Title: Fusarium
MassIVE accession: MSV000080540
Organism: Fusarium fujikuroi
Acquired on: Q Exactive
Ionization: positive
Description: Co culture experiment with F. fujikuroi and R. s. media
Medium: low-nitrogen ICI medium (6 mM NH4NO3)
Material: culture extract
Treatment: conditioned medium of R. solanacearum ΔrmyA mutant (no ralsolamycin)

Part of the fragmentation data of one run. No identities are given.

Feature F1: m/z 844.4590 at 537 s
- Strong (50-100%): 436.1731
- Medium (15-50%): 437.1764
- Weak (0-15%): 183.0808, 267.1357, 336.1595, 354.1702, 364.1548, 382.1654, 438.1876

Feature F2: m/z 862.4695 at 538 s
- Strong (50-100%): 454.1837
- Medium (15-50%): 455.1868
- Weak (0-15%): 183.0809, 290.0999, 336.1597, 354.1704, 364.1540, 382.1649, 436.1723

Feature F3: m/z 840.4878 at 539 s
- Strong (50-100%): 431.2770
- Medium (15-50%): 432.2805
- Weak (0-15%): 109.0653, 213.1278, 241.1223, 265.1225, 336.1595, 354.1702, 364.1549, 372.1814, 382.1646, 400.1755, 433.2835, 436.1729

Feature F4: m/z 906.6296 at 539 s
- Strong (50-100%): 353.2477, 445.2950
- Medium (15-50%): 354.2511, 355.2632, 371.2581, 446.2982
- Weak (0-15%): 271.1701, 301.2166, 335.2372, 356.2661, 372.2614, 373.2743, 427.2839, 436.1727, 437.1758, 454.1847, 455.1837, 456.1848, 463.3052, 481.3154

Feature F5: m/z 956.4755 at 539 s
- Strong (50-100%): 436.1732, 543.2932
- Medium (15-50%): 437.1763, 438.1879
- Weak (0-15%): 267.1358, 274.1052, 454.1832, 508.2304, 526.2428, 544.2996

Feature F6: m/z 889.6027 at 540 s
- Strong (50-100%): 353.2478
- Medium (15-50%): 335.2371, 354.2513, 371.2583, 445.2950, 446.2979
- Weak (0-15%): 129.0549, 245.1539, 274.1056, 301.2165, 302.2219, 313.2164, 317.2268, 336.2402, 339.2902, 355.2634, 372.2648, 412.2835, 427.2846, 436.1730, 438.1891, 439.1928

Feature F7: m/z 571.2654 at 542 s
- Strong (50-100%): 185.1329, 316.1336, 337.2528, 412.2848
- Medium (15-50%): 211.1118, 213.1279, 227.0841, 237.1276, 239.1069, 263.1077, 265.1219, 288.1382, 306.1493, 318.1508, 319.1589, 334.1444, 336.1607, 346.1437, 352.1015, 364.1551, 378.1703, 413.2880

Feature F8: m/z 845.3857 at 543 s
- Strong (50-100%): 213.1277, 436.1732
- Medium (15-50%): 170.0450, 293.1537, 318.1492, 336.1598, 364.1544, 437.1765
- Weak (0-15%): 185.1331, 188.0555, 211.1118, 214.1311, 239.1067, 288.1388, 305.1176, 346.1447, 348.1607, 354.1702, 378.1700, 382.1652, 396.1806, 438.1836

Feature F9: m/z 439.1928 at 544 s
- Strong (50-100%): 437.1766, 439.1922
- Medium (15-50%): 263.1067, 274.1049, 318.1493
- Weak (0-15%): 135.0808, 185.1331, 211.1120, 239.1066, 264.1105, 265.1227, 275.1087, 279.1014, 300.1392, 301.1448, 307.0967, 319.1559, 328.1331, 346.1439, 360.1606, 378.1706, 420.1771

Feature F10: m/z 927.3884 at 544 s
- Strong (50-100%): 436.1733
- Medium (15-50%): 267.1360, 437.1763, 454.1837, 496.1943
- Weak (0-15%): 213.1283, 290.0993, 335.1259, 364.1543, 393.1670, 418.1631, 438.1875, 452.1640, 455.1860, 478.1851, 479.1848, 497.1974, 512.1824, 514.1992

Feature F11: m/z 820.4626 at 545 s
- Strong (50-100%): 213.1276
- Medium (15-50%): 170.0450, 185.1329, 214.1308, 239.1066, 293.1537, 318.1491, 336.1597, 364.1544, 378.1700, 396.1805
- Weak (0-15%): 188.0558, 211.1118, 288.1385, 294.1566, 334.1440, 337.1653, 346.1435, 348.1599, 353.1746, 354.1718, 382.1646

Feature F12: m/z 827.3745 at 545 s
- Strong (50-100%): 213.1276
- Medium (15-50%): 170.0450, 185.1329, 211.1121, 239.1068, 293.1534, 318.1494, 336.1601, 364.1543, 378.1707
- Weak (0-15%): 183.0810, 188.0558, 214.1307, 241.1221, 288.1388, 300.1382, 305.1167, 337.1653, 346.1443, 354.1703, 382.1650, 396.1805

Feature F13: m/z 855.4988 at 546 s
- Strong (50-100%): 371.2581
- Medium (15-50%): 353.2476, 372.2614
- Weak (0-15%): 185.1328, 213.1277, 237.1279, 241.1223, 263.1067, 265.1224, 273.1497, 283.1333, 306.1487, 316.1326, 318.1491, 334.1438, 335.2376, 336.1596, 354.1720, 354.2504, 364.1539, 382.1645, 414.2999

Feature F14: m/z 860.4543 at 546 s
- Strong (50-100%): 429.2613, 454.1837
- Medium (15-50%): 290.1001, 430.2643, 455.1868
- Weak (0-15%): 213.1278, 335.1255, 336.1610, 372.2606, 373.2647, 396.1801

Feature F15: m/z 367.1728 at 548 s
- Strong (50-100%): 306.1491, 334.1441
- Medium (15-50%): 288.1382, 307.1564, 335.1511
- Weak (0-15%): 140.0345, 237.1276, 245.1329, 261.1265, 263.1067, 263.1428, 264.1098, 264.1407, 265.1181, 266.1199, 278.1536, 289.1472, 290.1537, 291.1288, 308.1652, 316.1347, 319.1249

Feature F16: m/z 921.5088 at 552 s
- Strong (50-100%): 337.2527, 412.2845
- Medium (15-50%): 185.1328, 213.1276, 319.2421, 338.2560, 413.2878
- Weak (0-15%): 76.0403, 158.0815, 159.1169, 209.1327, 213.1626, 227.1431, 241.1223, 245.1538, 300.1385, 318.1494, 320.2462, 328.1333, 336.1598, 346.1437, 364.1545

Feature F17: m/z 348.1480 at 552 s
- Strong (50-100%): 202.0754, 211.0806, 275.1115
- Medium (15-50%): 165.0912, 245.1324, 266.1060, 273.1287, 288.1383
- Weak (0-15%): 119.0860, 147.0808, 164.0831, 166.0952, 184.0643, 193.0695, 203.0784, 239.0590, 246.1362, 263.1073, 276.1142, 289.1432, 316.1334, 318.1488

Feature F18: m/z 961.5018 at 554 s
- Strong (50-100%): 530.3090
- Medium (15-50%): 470.2875, 531.3121
- Weak (0-15%): 454.1836, 471.2908

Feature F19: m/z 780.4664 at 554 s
- Strong (50-100%): 337.2527, 412.2848
- Medium (15-50%): 76.0403, 158.0814, 209.1328, 213.1277, 227.1432, 319.2426, 338.2563, 413.2881
- Weak (0-15%): 159.1166, 185.1336, 199.1482, 211.1478, 213.1636, 227.1783, 241.1222, 241.1952, 295.2422, 320.2463, 486.2533, 546.2740

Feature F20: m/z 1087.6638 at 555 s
- Strong (50-100%): 117.0550, 335.2371, 412.2847
- Medium (15-50%): 337.2524, 410.2687, 413.2888
- Weak (0-15%): 76.0402, 118.0583, 158.0815, 209.1330, 227.1426, 253.1586, 317.2264, 319.2434, 320.2456, 336.2405, 338.2557, 411.2730, 436.1723, 530.3081, 544.3228, 656.2631

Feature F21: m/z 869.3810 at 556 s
- Strong (50-100%): 438.1888
- Medium (15-50%): 439.1921
- Weak (0-15%): 274.1051, 436.1729, 454.1836

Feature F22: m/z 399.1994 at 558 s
- Strong (50-100%): 320.1650, 338.1754, 348.1597, 366.1699
- Medium (15-50%): 154.0500, 185.1329, 213.1278, 239.1073, 241.1232, 249.1271, 265.1226, 277.1583, 290.1544, 302.1540, 305.1536, 308.1648, 318.1490, 319.1274, 321.1719, 336.1600, 337.1652, 380.1848

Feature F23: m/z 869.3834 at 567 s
- Strong (50-100%): 438.1889
- Medium (15-50%): 274.1050, 439.1921, 454.1835
- Weak (0-15%): 290.1007, 436.1732, 437.1717, 455.1855

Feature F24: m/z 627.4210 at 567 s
- Strong (50-100%): 335.2371, 466.2951, 484.3058
- Medium (15-50%): 336.2410, 467.2985, 485.3089, 502.3164
- Weak (0-15%): 73.0660, 114.0556, 132.0660, 135.0813, 215.1195, 227.1439, 317.2265, 353.2473, 392.2570, 410.2701, 486.3137, 503.3207, 556.3641, 574.3725, 575.3794

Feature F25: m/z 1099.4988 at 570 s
- Strong (50-100%): 313.1311, 461.2144, 594.2822, 638.2941, 668.3070
- Medium (15-50%): 84.0816, 314.1377, 364.2121, 407.1701, 422.1825, 435.2415, 449.2167, 453.2250, 454.1792, 462.2187, 493.2214, 507.2216, 508.2305, 536.2219, 550.2974, 639.2977, 669.3076

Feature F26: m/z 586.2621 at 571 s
- Strong (50-100%): 337.1412
- Medium (15-50%): 121.0653, 338.1445
- Weak (0-15%): 112.0374, 122.0686, 336.1606, 337.2505, 426.1887, 453.2262, 586.2614

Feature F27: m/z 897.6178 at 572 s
- Strong (50-100%): 414.3003
- Medium (15-50%): 339.2683, 412.2848, 415.3038
- Weak (0-15%): 76.0403, 158.0815, 213.1285, 215.1795, 263.1065, 265.1219, 321.2580, 334.1439, 337.2524, 338.2563, 340.2719, 413.2876, 430.2950, 431.2977, 432.3105, 486.2521

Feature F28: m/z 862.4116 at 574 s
- Strong (50-100%): 185.1329, 213.1276, 263.1067, 265.1225, 306.1490, 336.1600, 364.1544
- Medium (15-50%): 211.1121, 237.1274, 239.1066, 241.1220, 253.1226, 288.1382, 316.1335, 318.1491, 334.1439, 346.1441, 354.1705, 378.1700, 382.1657, 396.1803, 414.3007

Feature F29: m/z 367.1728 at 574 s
- Strong (50-100%): 306.1491, 334.1439
- Medium (15-50%): 263.1065, 264.1096, 288.1384, 307.1533, 335.1478
- Weak (0-15%): 198.1037, 226.0995, 245.1323, 263.1423, 264.1400, 265.1125, 278.1537, 289.1446, 290.1546, 291.1262, 308.1584, 316.1331, 319.1190, 336.1533, 341.0654

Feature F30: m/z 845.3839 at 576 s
- Strong (50-100%): 185.1329, 213.1276, 239.1066, 318.1493, 336.1599, 364.1546
- Medium (15-50%): 170.0451, 211.1120, 214.1311, 241.1225, 245.1537, 253.1229, 263.1072, 265.1234, 306.1496, 334.1444, 346.1436, 354.1707, 365.1599, 378.1699, 382.1645, 396.1813

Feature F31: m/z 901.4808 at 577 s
- Strong (50-100%): 454.1834, 470.2877
- Medium (15-50%): 455.1870
- Weak (0-15%): 267.1357, 290.1000, 335.1249, 436.1726, 470.1609, 471.2908

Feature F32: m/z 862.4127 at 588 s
- Strong (50-100%): 336.1596, 354.1700
- Medium (15-50%): 185.1328, 211.1122, 213.1275, 265.1223, 306.1488, 318.1494, 355.1736, 364.1544, 382.1646, 396.1807
- Weak (0-15%): 183.1172, 212.1191, 237.1272, 239.1067, 241.1222, 263.1068, 271.1322, 334.1434, 337.1696, 346.1440

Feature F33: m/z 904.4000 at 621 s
- Strong (50-100%): 438.1888, 489.2016
- Medium (15-50%): 439.1918, 453.2249, 490.2058, 491.1998
- Weak (0-15%): 185.1333, 211.1122, 213.1277, 239.1070, 241.1228, 265.1223, 274.1050, 318.1485, 319.1326, 336.1644, 346.1447, 364.1547, 366.1723, 436.1738, 437.1776, 454.2277

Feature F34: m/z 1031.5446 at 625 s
- Strong (50-100%): 558.3404
- Medium (15-50%): 496.1942, 559.3436
- Weak (0-15%): 332.1109, 335.2375, 410.2688, 428.2794, 483.3084, 497.1974, 540.3298

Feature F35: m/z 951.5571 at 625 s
- Strong (50-100%): 335.2371
- Medium (15-50%): 317.2265, 336.2404, 353.2476, 410.2690, 428.2795, 478.1837
- Weak (0-15%): 76.0404, 158.0813, 213.1277, 227.1434, 241.1222, 253.1590, 267.1358, 328.1910, 354.2513, 411.2723, 429.2823, 479.1867, 496.1938, 500.3369, 501.3361

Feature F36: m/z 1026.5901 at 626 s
- Strong (50-100%): 335.2370, 410.2688, 428.2794
- Medium (15-50%): 336.2402, 411.2724, 429.2827, 500.3367, 558.3402, 559.3437
- Weak (0-15%): 158.0812, 227.1430, 253.1586, 302.1761, 317.2265, 328.1909, 353.2474, 354.2495, 446.2898, 501.3399, 560.3467, 574.3063

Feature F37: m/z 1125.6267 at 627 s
- Strong (50-100%): 518.2197
- Medium (15-50%): 517.2130, 519.2227, 590.2779, 591.2803
- Weak (0-15%): 335.2369, 410.2686, 438.2069, 499.2020, 500.2083, 501.2178, 516.2221, 520.2212, 574.3065, 592.2789

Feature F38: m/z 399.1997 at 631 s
- Strong (50-100%): 213.1277, 241.1225, 320.1649, 338.1749, 348.1594, 366.1699
- Medium (15-50%): 185.1331, 211.1123, 237.1275, 249.1276, 253.1220, 265.1223, 277.1590, 285.1355, 290.1552, 298.1438, 305.1537, 321.1740, 339.1794, 367.1737, 380.1855, 399.1992

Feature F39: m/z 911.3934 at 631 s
- Strong (50-100%): 438.1887
- Medium (15-50%): 439.1920, 496.1937
- Weak (0-15%): 274.1051, 332.1101, 497.1973

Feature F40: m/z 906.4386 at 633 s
- Strong (50-100%): 438.1886
- Medium (15-50%): 241.1223, 439.1921
- Weak (0-15%): 185.1325, 213.1278, 217.1226, 245.1537, 265.1227, 273.1488, 274.1049, 290.1543, 318.1495, 320.1653, 336.1603, 338.1751, 348.1609, 364.1537, 366.1702, 380.1862, 382.1660, 398.1965, 440.1937

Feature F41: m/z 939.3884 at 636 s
- Strong (50-100%): 438.1887
- Medium (15-50%): 439.1920, 524.1873, 526.2422
- Weak (0-15%): 267.1353, 274.1053, 360.1057, 436.1732, 525.1912

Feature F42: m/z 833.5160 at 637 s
- Strong (50-100%): 60.0455
- Medium (15-50%): 282.2794, 300.2899, 360.3110
- Weak (0-15%): 74.0610, 265.2517, 283.2840, 301.2928, 342.3004, 361.3135

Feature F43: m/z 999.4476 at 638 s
- Strong (50-100%): 526.2419
- Medium (15-50%): 496.1940, 498.2496, 524.1878, 527.2446
- Weak (0-15%): 267.1354, 332.1106, 333.1133, 335.1252, 360.1046, 418.1625, 436.1740, 497.1971, 499.2488, 525.1915

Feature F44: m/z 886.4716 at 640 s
- Strong (50-100%): 496.1941
- Medium (15-50%): 332.1107, 497.1975
- Weak (0-15%): 267.1366, 333.1138, 335.1257, 418.1624, 498.1975

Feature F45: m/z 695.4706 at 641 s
- Strong (50-100%): 209.1290, 322.2129
- Medium (15-50%): 86.0973, 181.1338, 323.2165, 393.2870, 421.2807
- Weak (0-15%): 72.0819, 135.0808, 185.1653, 207.1026, 210.1326, 213.1597, 217.0497, 280.1664, 284.1967, 294.2174, 326.2438, 394.2899, 422.2834, 534.3651

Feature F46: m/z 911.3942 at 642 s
- Strong (50-100%): 438.1887
- Medium (15-50%): 439.1920, 496.1940
- Weak (0-15%): 274.1051, 332.1105, 436.1724, 497.1967

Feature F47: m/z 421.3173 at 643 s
- Strong (50-100%): 376.2594
- Medium (15-50%): 300.1383, 301.1449, 377.2626
- Weak (0-15%): 135.0808, 136.0841, 173.0963, 174.0998, 227.0837, 228.0866, 229.0803, 255.1380, 273.0907, 283.1340, 302.1495, 328.1331, 329.1366, 360.1595, 378.2655

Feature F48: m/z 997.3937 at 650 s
- Strong (50-100%): 524.1885
- Medium (15-50%): 335.1258, 360.1056, 418.1631, 496.1939, 525.1921, 526.2435
- Weak (0-15%): 213.1281, 227.0833, 267.1356, 332.1103, 336.1305, 352.1522, 361.1100, 419.1653, 436.1739, 438.1895, 478.1841, 484.3423, 497.1968, 502.3537, 506.1778

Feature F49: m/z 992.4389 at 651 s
- Strong (50-100%): 185.1326, 213.1279, 263.1069, 265.1225, 318.1494, 336.1600, 346.1436, 484.3428
- Medium (15-50%): 211.1120, 237.1277, 239.1069, 241.1225, 253.1218, 281.1169, 283.1331, 311.1285, 319.1324, 364.1542, 378.1702, 396.1805, 406.1638, 502.3529

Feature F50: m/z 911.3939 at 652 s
- Strong (50-100%): 438.1886
- Medium (15-50%): 439.1921, 496.1940
- Weak (0-15%): 267.1355, 274.1050, 332.1112, 335.1255, 336.1281, 352.1519, 418.1620, 436.1734, 437.1774, 497.1988

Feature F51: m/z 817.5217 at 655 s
- Strong (50-100%): 60.0455, 88.0766, 282.2793, 300.2900, 344.3160
- Medium (15-50%): 184.0739, 301.2930, 345.3195
- Weak (0-15%): 283.2827, 326.3053

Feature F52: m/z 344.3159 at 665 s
- Strong (50-100%): 60.0455, 88.0766, 282.2793
- Medium (15-50%): 300.2900, 318.1492
- Weak (0-15%): 89.0797, 95.0864, 237.1279, 252.2689, 263.1064, 264.2686, 265.1224, 270.2789, 283.2829, 290.1535, 301.2935, 302.1541, 303.1256, 326.3059, 331.1202, 344.3161

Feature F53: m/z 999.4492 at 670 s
- Strong (50-100%): 496.1942, 526.2421
- Medium (15-50%): 436.1733, 497.1972, 524.1885, 527.2449
- Weak (0-15%): 267.1357, 332.1103, 335.1255, 418.1628, 437.1758, 498.2512, 525.1917

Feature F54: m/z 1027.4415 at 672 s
- Strong (50-100%): 524.1894, 526.2433
- Medium (15-50%): 360.1056, 436.1726, 525.1925, 527.2449
- Weak (0-15%): 267.1356, 335.1253, 361.1088, 370.0914, 418.1615, 496.1932, 498.2449, 506.1818, 555.2564

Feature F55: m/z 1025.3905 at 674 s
- Strong (50-100%): 524.1893
- Medium (15-50%): 360.1054, 525.1926
- Weak (0-15%): 267.1354, 335.1256, 361.1086, 401.1352, 418.1621, 436.1723, 506.1783, 526.2471

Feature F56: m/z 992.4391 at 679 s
- Strong (50-100%): 185.1329, 213.1277, 263.1068, 265.1225, 318.1493, 336.1593, 346.1438
- Medium (15-50%): 211.1122, 237.1273, 239.1069, 241.1225, 245.1539, 253.1219, 258.0975, 281.1171, 290.1545, 300.1388, 308.1640, 328.1334, 364.1550, 378.1698, 389.1632

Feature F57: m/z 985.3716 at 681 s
- Strong (50-100%): 512.1685
- Medium (15-50%): 496.1951, 510.2482, 513.1727, 513.2933
- Weak (0-15%): 246.0741, 408.1479, 497.1981, 511.2510, 512.2532, 514.1693

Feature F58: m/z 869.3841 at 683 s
- Strong (50-100%): 398.2414
- Medium (15-50%): 185.1328, 213.1276
- Weak (0-15%): 145.1013, 157.1011, 173.0960, 198.1033, 211.1114, 214.1312, 239.1064, 241.1230, 318.1490, 346.1432, 376.2612, 377.2627, 496.1925

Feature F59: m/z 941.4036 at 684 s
- Strong (50-100%): 408.1784, 468.1992
- Medium (15-50%): 222.0373, 336.1609, 337.1395, 469.2018, 496.1946
- Weak (0-15%): 154.0475, 162.0165, 213.1276, 311.1625, 332.1083, 335.1250, 336.1264, 338.1436, 407.2768, 409.1805, 467.2970, 468.3040, 497.1964

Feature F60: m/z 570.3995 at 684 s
- Strong (50-100%): 335.2371, 427.2843, 445.2946
- Medium (15-50%): 336.2405, 353.2475, 354.2509, 428.2880, 446.2976, 517.3524
- Weak (0-15%): 86.0609, 117.0550, 129.0549, 135.0808, 173.0965, 211.1485, 227.0835, 229.1586, 253.1589, 283.2064, 317.2263, 429.2898, 518.3561

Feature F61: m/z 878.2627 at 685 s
- Strong (50-100%): 496.1941
- Medium (15-50%): 332.1105, 335.1255, 497.1973
- Weak (0-15%): 239.0902, 252.0482, 267.1357, 342.0945, 352.1541, 405.0576, 418.1626, 436.1729, 468.2010, 478.1837, 498.2051

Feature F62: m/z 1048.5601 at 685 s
- Strong (50-100%): 496.1941
- Medium (15-50%): 497.1975, 575.3554
- Weak (0-15%): 267.1356, 332.1104, 335.1259, 418.1635, 478.1831, 576.3594

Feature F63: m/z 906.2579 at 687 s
- Strong (50-100%): 524.1890
- Medium (15-50%): 360.1050, 525.1926
- Weak (0-15%): 213.1274, 267.1356, 280.0422, 335.1258, 352.1518, 370.0900, 383.0753, 405.0575, 408.1765, 418.1617, 436.1721, 496.1938, 506.1786, 526.2504
